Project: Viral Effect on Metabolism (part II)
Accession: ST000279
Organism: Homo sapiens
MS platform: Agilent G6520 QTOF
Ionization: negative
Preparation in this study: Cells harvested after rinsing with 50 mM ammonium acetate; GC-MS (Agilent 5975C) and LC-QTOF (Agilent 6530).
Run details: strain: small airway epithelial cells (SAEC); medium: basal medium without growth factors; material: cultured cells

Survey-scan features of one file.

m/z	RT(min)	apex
304.170	18.53	1.5e3
409.280	18.53	1.3e3
477.323	18.53	1.2e3
445.286	18.53	1.2e3
156.951	18.55	2.0e3
232.177	18.55	1.0e3
255.024	18.57	1.1e3
186.989	18.62	1.2e3
195.036	18.62	1.0e3
383.999	18.63	1.8e3
188.944	18.63	1.7e3
176.934	18.63	1.1e3
291.213	18.67	1.3e3
419.276	18.67	1.2e3
241.219	18.67	1.1e3
337.235	18.68	1.1e3
503.997	18.70	1.3e3
463.021	18.70	1.2e3
61.989	18.70	1.2e3
635.358	18.70	1.1e3
132.997	18.72	1.2e3
460.308	18.72	1.1e3
463.976	18.73	2.9e3
346.057	18.73	1.6e3
418.253	18.73	1.2e3
94.981	18.73	1.0e3
440.039	18.75	1.7e3
415.279	18.75	1.1e3
291.215	18.77	1.4e3
514.298	18.77	1.1e3
431.275	18.78	1.2e3
515.285	18.78	1.1e3
271.026	18.80	1.5e3
477.331	18.82	1.4e3
511.288	18.82	1.0e3
227.200	18.83	1.3e3
474.281	18.83	1.2e3
186.984	18.87	1.5e3
234.923	18.88	1.2e3
417.267	18.88	1.1e3
347.211	18.90	1.9e3
235.181	18.90	1.3e3
196.994	18.92	2.0e3
291.214	18.92	1.3e3
414.254	18.92	1.2e3
257.924	18.92	1.0e3
291.101	18.93	1.2e3
419.272	18.95	1.5e3
132.998	18.95	1.4e3
359.202	19.00	1.4e3
205.054	19.02	1.4e3
375.180	19.02	1.3e3
432.266	19.03	1.7e3
409.277	19.03	1.3e3
429.262	19.03	1.1e3
186.982	19.05	1.5e3
477.330	19.05	1.4e3
255.025	19.05	1.3e3
254.021	19.05	1.0e3
263.038	19.08	1.4e3
592.332	19.10	1.0e3
489.281	19.13	1.9e3
278.154	19.13	1.1e3
249.025	19.15	2.5e3
171.138	19.15	1.5e3
414.252	19.17	1.3e3
423.278	19.20	2.0e3
284.266	19.20	1.8e3
253.069	19.25	2.2e3
419.271	19.25	1.4e3
380.002	19.25	1.1e3
415.283	19.25	1.1e3
240.051	19.27	3.1e3
358.016	19.27	2.5e3
368.999	19.28	1.9e3
214.913	19.28	1.0e3
463.289	19.30	2.0e3
233.924	19.30	1.4e3
241.217	19.32	1.1e3
325.020	19.33	1.8e3
360.970	19.37	2.0e3
261.126	19.37	1.1e3
180.994	19.37	1.1e3
234.923	19.38	1.4e3
460.312	19.38	1.1e3
376.944	19.38	1.1e3
249.024	19.40	2.4e3
347.211	19.40	1.5e3
474.282	19.40	1.3e3
304.169	19.43	1.4e3
375.184	19.43	1.3e3
345.009	19.43	1.1e3
418.250	19.45	1.2e3
186.978	19.47	1.8e3
263.037	19.47	1.4e3
431.273	19.47	1.1e3
409.281	19.48	1.5e3
188.940	19.48	1.3e3
255.023	19.48	1.1e3
415.281	19.48	1.0e3
